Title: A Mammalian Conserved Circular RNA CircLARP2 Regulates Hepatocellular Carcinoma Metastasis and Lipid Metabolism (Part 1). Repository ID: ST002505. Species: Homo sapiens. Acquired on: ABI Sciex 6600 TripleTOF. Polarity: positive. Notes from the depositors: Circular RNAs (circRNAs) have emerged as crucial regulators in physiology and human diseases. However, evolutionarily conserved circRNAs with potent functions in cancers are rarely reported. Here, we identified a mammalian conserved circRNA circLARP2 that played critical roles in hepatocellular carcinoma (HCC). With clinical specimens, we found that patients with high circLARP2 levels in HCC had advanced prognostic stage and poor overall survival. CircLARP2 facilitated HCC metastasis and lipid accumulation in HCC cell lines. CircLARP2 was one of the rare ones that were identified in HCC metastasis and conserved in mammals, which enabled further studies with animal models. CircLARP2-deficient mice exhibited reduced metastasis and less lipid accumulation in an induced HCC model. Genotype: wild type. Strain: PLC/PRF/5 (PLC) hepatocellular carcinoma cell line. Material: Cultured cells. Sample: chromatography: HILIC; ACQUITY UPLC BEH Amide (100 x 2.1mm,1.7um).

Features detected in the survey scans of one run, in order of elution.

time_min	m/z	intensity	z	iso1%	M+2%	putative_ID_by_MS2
0.44	647.457	5.5e4	1	48	12
0.45	663.453	3.9e6	1	43	8
0.45	219.174	1.2e6	1	17	1
0.45	607.388	3.6e5	1	38	9
0.45	801.550	2.8e5	1	47	14
0.45	680.477	1.2e5	1	46	11
0.45	536.163	7.9e4	1	55	41
0.45	551.324	6.8e4	1	34	-
0.45	610.181	6.4e4	1	53	41
0.45	463.446	6.1e4	-	-	-
0.45	684.199	5.3e4	-	-	-
0.45	685.200	4.0e4	-	-	-
0.45	686.201	3.4e4	1	38	22
0.45	495.265	2.4e4	-	-	-
0.45	203.143	2.3e4	-	-	-
0.45	708.505	2.3e4	1	47	-
0.46	473.316	1.2e5	-	-	-
0.46	637.302	1.0e5	-	-	-
0.46	415.039	9.7e4	-	-	-
0.46	391.282	9.2e4	1	26	-
0.46	474.313	8.6e4	1	33	-
0.46	417.038	7.0e4	1	22	-
0.46	586.434	2.3e4	-	-	-
0.47	358.978	1.1e6	1	17	60
0.47	149.022	2.7e5	1	8	-
0.47	205.085	1.6e5	1	16	-
0.47	251.980	1.4e5	1	10	49
0.47	279.157	9.7e4	-	-	-
0.47	362.973	8.0e4	-	-	-
0.47	327.007	7.6e4	1	29	62
0.47	210.954	5.6e4	-	-	-
0.47	167.070	5.2e4	-	-	-
0.47	195.101	4.8e4	-	-	-
0.47	212.951	2.9e4	-	-	-
0.49	512.499	7.3e4	1	37	-	C32H66NO3+
0.49	540.529	6.0e4	1	38	-
0.49	568.562	2.5e4	1	34	-
0.50	338.342	3.1e6	1	20	3
0.50	376.259	1.7e6	1	21	3
0.50	393.284	3.0e5	1	17	-
